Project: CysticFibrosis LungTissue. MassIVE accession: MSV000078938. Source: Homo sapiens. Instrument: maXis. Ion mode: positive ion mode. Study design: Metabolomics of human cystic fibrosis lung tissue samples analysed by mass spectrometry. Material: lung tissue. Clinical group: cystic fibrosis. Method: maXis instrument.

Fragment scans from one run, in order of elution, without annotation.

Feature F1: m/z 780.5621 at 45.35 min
98.9851 6
121.1087 7
146.9808 8
184.0733 100
185.0800 6
392.2868 6
419.2492 6
451.2397 7
575.5114 6
780.5640 14

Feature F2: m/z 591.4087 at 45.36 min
104.1042 1
337.1967 1
504.3393 2
526.2744 2
526.8274 1
528.7888 1
591.4093 100

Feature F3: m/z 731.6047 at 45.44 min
124.9962 2
166.0672 2
184.0739 100
185.0775 7

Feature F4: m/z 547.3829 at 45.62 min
123.1179 1
125.1414 1
146.9787 3
162.9595 1
339.2175 1
341.3033 1
381.7444 1
391.8398 1
487.2738 1
547.3813 100

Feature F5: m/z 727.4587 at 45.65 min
146.9752 13
184.0737 28
203.1931 14
266.3004 13
361.2690 15
364.2599 21
542.4906 18
724.5131 11
725.5540 24
727.4581 100

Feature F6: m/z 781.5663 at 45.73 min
146.9813 8
150.1244 6
184.0741 100
185.0768 7
511.2919 6
576.4921 7
597.4600 6
756.5727 7
757.5621 9
778.5427 5

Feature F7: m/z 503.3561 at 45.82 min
150.1362 2
161.1295 2
297.8889 2
322.8749 3
390.8593 3
503.3555 100

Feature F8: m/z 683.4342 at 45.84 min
419.2346 6
459.3076 9
596.7250 5
679.4479 5
679.9136 5
683.4392 100

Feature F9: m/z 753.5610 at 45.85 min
146.9818 74
184.0741 100
361.2738 53
551.4931 37
573.4866 37
574.4788 24
612.5461 28
676.7094 18
697.4797 22
753.5632 31

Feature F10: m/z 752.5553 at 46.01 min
146.9813 100
184.0730 44
239.2408 10
441.2357 16
478.3230 9
551.5042 36
570.5376 11
573.4807 16
697.4514 12
697.4952 15

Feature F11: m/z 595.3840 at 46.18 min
167.9851 8
261.9601 8
347.1668 5
465.2341 14
466.2250 14
526.2798 15
526.3643 6
527.2875 7
556.3472 7
595.3801 100

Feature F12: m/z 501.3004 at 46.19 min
120.9638 25
176.9891 12
195.0030 37
341.3040 68
342.3009 18
443.2481 18
461.2620 100
461.3483 13
462.2537 21
495.2566 13

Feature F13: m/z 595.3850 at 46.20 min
124.9348 6
167.9766 9
465.2347 15
509.2629 10
526.2868 34
581.8740 7
593.3710 5
595.3795 100

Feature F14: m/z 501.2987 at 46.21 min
120.9681 12
146.0006 11
195.0047 32
300.8757 10
341.3034 67
342.3062 13
443.2560 27
461.2698 100
462.2678 24
478.2378 11

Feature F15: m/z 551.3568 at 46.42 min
112.0519 7
199.0894 9
310.3019 4
331.2235 4
420.2486 9
425.2205 5
518.3611 7
551.3558 100

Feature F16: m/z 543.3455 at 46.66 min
104.1067 20
146.9812 17
341.3040 19
342.3119 5
443.2475 6
487.2783 100
488.2808 21
528.4388 4
541.3530 4
543.3419 8

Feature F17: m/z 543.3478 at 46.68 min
104.1056 28
105.1326 5
146.9807 26
341.3011 18
443.2503 8
478.2390 5
487.2800 100
488.2845 21
506.3705 7
541.4904 5

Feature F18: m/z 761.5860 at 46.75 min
146.9829 5
174.8828 3
184.0741 100
185.0757 11
339.0125 3
574.4878 4
756.5475 4
757.5540 10
758.5650 33
759.5733 30

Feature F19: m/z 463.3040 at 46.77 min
127.0368 6
156.0806 6
186.0829 8
199.0920 10
215.1024 6
337.1615 6
338.1568 5
460.2770 7
461.0494 7
463.3039 100

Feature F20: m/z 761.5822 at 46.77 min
124.9968 8
146.9826 6
184.0748 100
185.0772 11
552.5042 4
756.5613 5
757.5543 17
758.5704 56
759.5735 24
761.5900 8

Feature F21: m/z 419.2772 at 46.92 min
210.9804 7
222.9172 6
293.1381 9
313.2020 5
334.1801 5
398.8311 11
416.2869 9
417.2668 8
419.2775 100

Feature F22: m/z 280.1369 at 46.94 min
164.0233 33
173.0854 19
174.0957 14
179.0411 11
202.1263 12
206.0659 66
207.0695 14
248.1094 53
249.1091 14
280.1363 100

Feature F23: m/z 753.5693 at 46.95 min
146.9815 51
184.0743 100
185.0699 9
239.2388 17
392.2931 11
551.5012 24
573.4802 27
574.4899 11
697.4677 9
753.5794 13

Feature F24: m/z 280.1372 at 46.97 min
147.0710 11
165.0186 16
173.0832 26
176.1063 12
179.0432 13
180.0439 22
206.0630 65
248.1142 47
249.1107 11
280.1380 100

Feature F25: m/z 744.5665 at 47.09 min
146.9790 14
184.0746 100
221.1500 7
603.5373 12
605.5492 11
606.5767 7
734.5755 11
741.4837 9
744.5572 10
744.5737 7

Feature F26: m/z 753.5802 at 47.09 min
129.0594 6
146.9810 31
184.0727 100
361.2637 15
551.5057 25
552.4968 10
573.4846 25
574.4982 6
697.4697 11
753.5779 10

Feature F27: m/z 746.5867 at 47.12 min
184.0743 100
602.5209 9
603.5410 9
605.4886 8
605.5543 8
606.5294 11
734.5598 14
734.5771 13
744.5752 21
746.5871 20

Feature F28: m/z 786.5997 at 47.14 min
125.0053 6
146.9819 3
184.0742 100
185.0771 5
603.5518 3
756.5593 3
782.5594 4
783.5573 6
784.5889 11
786.5951 11

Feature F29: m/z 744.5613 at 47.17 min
146.9762 11
184.0732 100
185.0790 26
279.2651 13
601.5225 13
602.5281 14
603.5227 12
604.5380 12
605.5548 17
744.5703 28

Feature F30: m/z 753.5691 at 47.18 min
124.9915 4
146.9807 30
184.0738 100
478.3422 4
551.5011 6
552.5051 4
573.4852 17
574.4888 7
698.4839 4
753.5682 6

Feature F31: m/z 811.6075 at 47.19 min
146.9837 10
184.0733 100
185.0771 16
467.5355 6
603.5454 6
807.5563 7
808.5922 14
809.5811 9
811.6002 14
811.6095 12

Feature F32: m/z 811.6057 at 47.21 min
146.9851 6
150.1236 5
184.0743 100
185.0762 6
604.5422 4
625.5235 4
807.5637 4
808.5654 8
809.5956 5
811.6009 21

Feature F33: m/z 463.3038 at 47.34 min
192.6026 21
214.2550 15
242.2829 47
463.3025 100

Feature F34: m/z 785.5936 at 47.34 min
146.9829 4
184.0736 100
185.0737 8
600.4971 4
756.5422 6
757.5683 5
781.5649 5
782.5552 9
783.5478 6
785.5831 8

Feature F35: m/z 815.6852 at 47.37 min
184.0732 100
203.0433 6
628.5408 6
629.5718 6
689.6667 6
811.5986 6
812.6182 14
813.5399 6
813.6760 14
815.6948 11

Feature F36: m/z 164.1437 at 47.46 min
108.9522 4
120.0766 5
133.0859 4
134.0964 56
135.1033 36
147.0784 7
148.1120 8
149.1202 44
150.1228 7
164.1444 100

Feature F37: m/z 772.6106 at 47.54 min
95.1112 7
146.9831 7
184.0737 100
185.0788 7
736.5502 8
756.5582 11
769.4862 7
769.6381 7
770.5995 14
772.6138 7

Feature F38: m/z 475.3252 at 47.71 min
473.3555 10
475.3247 100

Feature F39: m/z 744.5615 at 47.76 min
137.1323 10
164.0073 9
184.0738 100
573.4902 9
583.5112 10
601.5047 9
603.5283 15
605.5537 9
736.6105 9
742.5087 13

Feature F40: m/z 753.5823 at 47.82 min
124.9962 6
146.9810 26
184.0731 100
239.2341 6
361.2734 7
441.2365 8
551.5021 14
552.5017 10
573.4797 10
697.4872 6

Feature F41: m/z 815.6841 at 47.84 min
146.9810 20
150.1267 28
184.0740 100
185.0768 13
811.6061 10
812.6188 18
813.5607 8
813.6306 11
813.6816 11
815.6871 9

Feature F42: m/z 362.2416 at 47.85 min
230.0576 5
300.8787 5
362.2456 100

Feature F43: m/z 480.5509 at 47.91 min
256.3039 9
257.2945 3
322.8729 3
477.3221 4
478.3295 5
480.5505 100

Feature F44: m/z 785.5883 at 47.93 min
146.9816 11
184.0735 100
185.0743 12
576.5089 9
598.4927 8
599.5003 7
603.5444 8
781.5618 18
782.5617 11
783.5540 15

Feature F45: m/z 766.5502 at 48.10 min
124.9998 17
146.9824 100
184.0746 98
573.4885 24
598.5009 13
627.5187 15
709.5176 16
722.4905 14
756.5408 38
758.5641 15

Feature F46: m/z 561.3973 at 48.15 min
104.1077 6
191.0828 6
400.8528 5
525.3412 7
525.8593 10
526.3444 5
559.1266 5
559.4033 7
559.5398 5
561.3932 100

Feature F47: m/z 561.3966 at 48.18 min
184.0803 5
240.9186 4
383.8367 7
400.8503 5
525.3510 11
526.3489 6
558.4745 6
559.4951 5
561.3954 100

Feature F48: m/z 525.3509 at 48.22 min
256.2734 7
268.3021 7
283.2724 8
322.8797 7
339.3062 4
508.3077 6
522.6011 9
523.6097 7
525.3519 100

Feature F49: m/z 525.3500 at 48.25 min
200.9375 7
270.2781 5
283.2624 5
322.8523 5
341.3134 6
522.5948 10
522.6953 6
523.4026 7
525.3505 100

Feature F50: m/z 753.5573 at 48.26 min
146.9812 53
184.0738 100
239.2392 6
387.2899 8
551.4985 16
552.4998 8
573.4807 13
574.4965 7
697.4745 8
698.4752 7

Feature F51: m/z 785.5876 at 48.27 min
146.9813 9
184.0721 100
577.5033 8
723.4828 13
724.5029 10
756.5524 11
757.5894 10
781.5478 20
782.5623 19
783.5665 14

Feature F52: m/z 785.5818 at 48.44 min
146.9819 24
184.0734 100
185.0768 9
186.0784 7
598.4969 14
599.5034 10
756.5307 8
756.5623 17
781.5598 37
782.5526 23

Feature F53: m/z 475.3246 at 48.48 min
270.9826 6
300.8897 6
473.3448 34
475.3251 100

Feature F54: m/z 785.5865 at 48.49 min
146.9799 22
184.0732 100
185.0745 10
598.4810 12
599.4888 14
721.4706 11
723.5021 11
781.5548 41
782.5706 19
783.5652 21

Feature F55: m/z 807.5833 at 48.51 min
146.9831 13
184.0728 100
185.0742 10
605.5400 8
625.5044 9
626.5038 10
627.5145 11
780.5660 10
781.5632 12
805.6091 8

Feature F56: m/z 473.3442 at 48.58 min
473.3438 100

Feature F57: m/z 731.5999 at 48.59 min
184.0734 100
185.0769 8

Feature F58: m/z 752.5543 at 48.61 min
146.9809 100
184.0731 63
361.2695 19
441.2231 12
551.4980 48
552.5101 12
573.4866 26
734.5851 16
750.5391 19
752.5521 19

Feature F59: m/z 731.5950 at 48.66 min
124.9999 4
184.0744 100
185.0753 6

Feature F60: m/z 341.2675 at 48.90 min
340.3576 37
341.2662 100
341.3631 13
